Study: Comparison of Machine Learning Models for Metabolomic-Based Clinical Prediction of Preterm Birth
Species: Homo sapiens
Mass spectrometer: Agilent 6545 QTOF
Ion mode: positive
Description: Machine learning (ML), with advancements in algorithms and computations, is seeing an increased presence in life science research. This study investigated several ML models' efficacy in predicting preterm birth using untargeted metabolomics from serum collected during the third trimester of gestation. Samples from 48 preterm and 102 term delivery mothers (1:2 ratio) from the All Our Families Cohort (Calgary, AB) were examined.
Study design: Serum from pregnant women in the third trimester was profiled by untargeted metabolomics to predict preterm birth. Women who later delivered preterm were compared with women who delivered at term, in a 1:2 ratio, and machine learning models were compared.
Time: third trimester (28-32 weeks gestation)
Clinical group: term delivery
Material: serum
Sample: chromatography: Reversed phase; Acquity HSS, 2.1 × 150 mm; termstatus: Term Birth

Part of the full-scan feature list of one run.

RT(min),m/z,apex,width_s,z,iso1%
0.74,126.999,1.5e3,3,-,-
0.75,73.532,3.4e3,3,-,-
0.75,91.014,2.1e3,3,-,-
0.76,110.009,2.2e4,4,1,10
0.76,151.035,5.9e3,4,1,17
0.77,147.113,2.8e3,2,-,-
0.78,168.077,2.7e3,2,-,-
0.78,140.068,6.0e3,3,-,-
0.80,189.160,1.7e3,4,-,-
0.80,191.077,1.5e3,3,-,-
0.82,175.119,8.6e3,3,1,6
0.82,219.083,8.5e3,3,1,6
0.82,197.101,4.2e3,3,-,-
0.83,90.976,2.2e4,5,-,-
0.83,158.964,2.3e4,5,1,2
0.83,294.938,1.2e4,4,1,4
0.83,974.810,3.0e3,3,1,12
0.84,226.952,1.9e5,4,1,1
0.84,430.913,3.4e4,3,1,3
0.84,362.926,2.8e4,4,1,3
0.84,498.900,1.9e4,3,1,4
0.84,566.887,1.7e4,3,1,5
0.84,702.862,1.6e4,3,1,6
0.84,634.875,1.6e4,3,1,5
0.84,770.849,1.1e4,3,1,7
0.84,838.837,8.6e3,3,1,8
0.84,906.823,4.8e3,3,1,10
0.84,242.925,7.1e3,4,-,-
0.84,378.899,1.7e3,4,-,-
0.84,736.855,1.6e3,3,-,-
0.84,668.867,1.5e3,3,-,-
0.85,446.886,1.8e3,4,-,-
0.85,537.195,1.1e5,1,1,11
0.85,605.181,1.6e4,1,-,-
0.85,416.066,7.9e3,3,1,8
0.85,484.052,4.4e3,3,-,-
0.85,553.167,2.0e3,1,-,-
0.86,349.081,2.9e3,3,1,17
0.87,556.858,1.7e3,2,-,-
0.87,624.846,1.6e3,1,-,-
